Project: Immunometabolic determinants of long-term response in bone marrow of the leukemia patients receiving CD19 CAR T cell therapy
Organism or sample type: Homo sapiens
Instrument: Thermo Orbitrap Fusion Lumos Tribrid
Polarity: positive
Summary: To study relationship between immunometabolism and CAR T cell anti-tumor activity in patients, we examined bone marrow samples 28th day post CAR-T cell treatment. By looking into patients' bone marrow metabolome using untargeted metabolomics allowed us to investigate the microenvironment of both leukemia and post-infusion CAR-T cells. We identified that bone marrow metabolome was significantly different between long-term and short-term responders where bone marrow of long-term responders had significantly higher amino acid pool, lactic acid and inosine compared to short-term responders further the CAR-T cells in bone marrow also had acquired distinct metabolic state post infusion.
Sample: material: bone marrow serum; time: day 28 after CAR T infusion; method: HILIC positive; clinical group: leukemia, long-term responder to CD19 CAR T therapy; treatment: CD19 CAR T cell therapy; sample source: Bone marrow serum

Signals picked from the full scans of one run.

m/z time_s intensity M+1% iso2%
269.0994 3 1.2e7 18 4
537.8788 3 7.2e6 17 4
122.0964 3 3.7e6 - -
285.0945 3 2.0e6 17 -
83.0604 6 2.0e6 - -
83.0603 8 2.0e6 - -
125.1073 10 3.0e6 - -
83.0604 14 1.9e6 - -
125.1073 14 2.9e6 - -
278.1387 21 2.9e6 - -
124.0869 24 4.7e6 7 -
83.0604 24 2.3e6 - -
252.0197 25 6.2e6 - -
210.9931 27 3.3e6 - -
532.2513 34 2.2e6 - -
124.0869 40 3.0e6 - -
83.0603 41 2.1e6 - -
83.0603 44 2.2e6 - -
122.0964 47 5.8e6 - -
354.0718 48 4.1e7 15 4
386.0615 48 1.4e7 16 4
264.1595 49 6.5e7 17 -
292.1213 50 2.6e6 11 -
83.0603 50 2.1e6 - -
475.2968 50 5.7e6 26 -
492.3234 50 2.3e6 - -
663.4537 53 4.1e6 41 12
776.2317 53 2.1e6 70 45
628.1948 53 7.8e6 60 45
445.1201 53 5.4e6 38 26
702.2131 53 4.4e6 62 45
429.0887 53 3.5e6 35 22
489.3128 53 3.1e6 28 -
337.2739 53 2.5e6 21 -
308.0258 53 2.4e6 18 18
83.0603 53 2.2e6 - -
399.2506 53 2.1e6 24 -
371.1012 54 2.9e7 31 18
355.0700 54 1.9e7 27 19
223.0638 54 1.0e7 - -
554.1757 54 7.2e6 47 29
248.0590 54 6.7e6 - -
122.0964 54 5.6e6 - -
299.0619 54 3.4e6 20 13
281.0511 54 2.6e6 18 15
297.0827 54 2.6e6 16 13
370.0667 54 4.3e7 16 3
186.0220 54 1.2e7 7 5
429.3728 54 1.0e7 - -
430.3795 54 9.8e6 29 4
125.1073 54 3.3e6 - -
446.3992 55 6.4e6 32 5
324.3262 55 3.4e6 - -
428.3887 55 2.3e6 31 -
369.3515 56 1.7e7 29 -
430.2434 56 5.6e6 23 -
338.3419 56 1.7e7 23 -
228.1959 56 4.9e6 13 -
244.1908 56 2.7e6 - -
568.4268 56 2.5e6 47 -
376.2594 57 9.6e7 23 -
393.2861 57 5.0e7 22 -
226.1803 57 5.7e6 12 -
520.5085 57 4.7e6 38 -
209.1536 57 2.7e6 - -
538.5192 57 2.4e6 44 -
440.3580 57 2.2e6 - -
484.3843 58 7.5e6 29 -
426.3427 58 6.9e6 - -
542.4262 58 4.0e6 27 -
644.4943 58 2.1e6 - -
359.3156 58 4.1e7 22 -
341.3050 58 3.6e7 23 -
376.3421 58 2.2e7 23 -
528.4106 58 1.1e7 29 -
586.4526 58 5.7e6 30 -
267.2683 58 4.1e6 - -
611.2863 58 3.4e6 40 -
688.5202 58 3.2e6 - -
313.2739 59 3.5e7 20 -
331.2844 59 3.1e7 - -
348.3108 59 1.3e7 - -
470.3687 59 1.3e7 24 -
357.3001 59 1.1e7 23 -
265.2526 59 8.6e6 16 -
339.2894 59 8.0e6 21 -
374.3265 59 7.0e6 18 -
630.4787 59 6.3e6 35 -
250.1261 59 6.1e6 12 -
247.2421 59 2.3e6 - -
790.5882 59 2.1e6 - -
514.3948 59 1.4e7 26 -
572.4368 59 1.1e7 30 -
412.3270 59 9.5e6 20 -
674.5048 59 7.2e6 40 -
277.0779 59 6.0e6 - -
506.3793 59 5.2e6 53 -
425.3629 59 4.0e6 - -
732.5465 59 3.9e6 - -
326.3055 59 3.7e6 - -
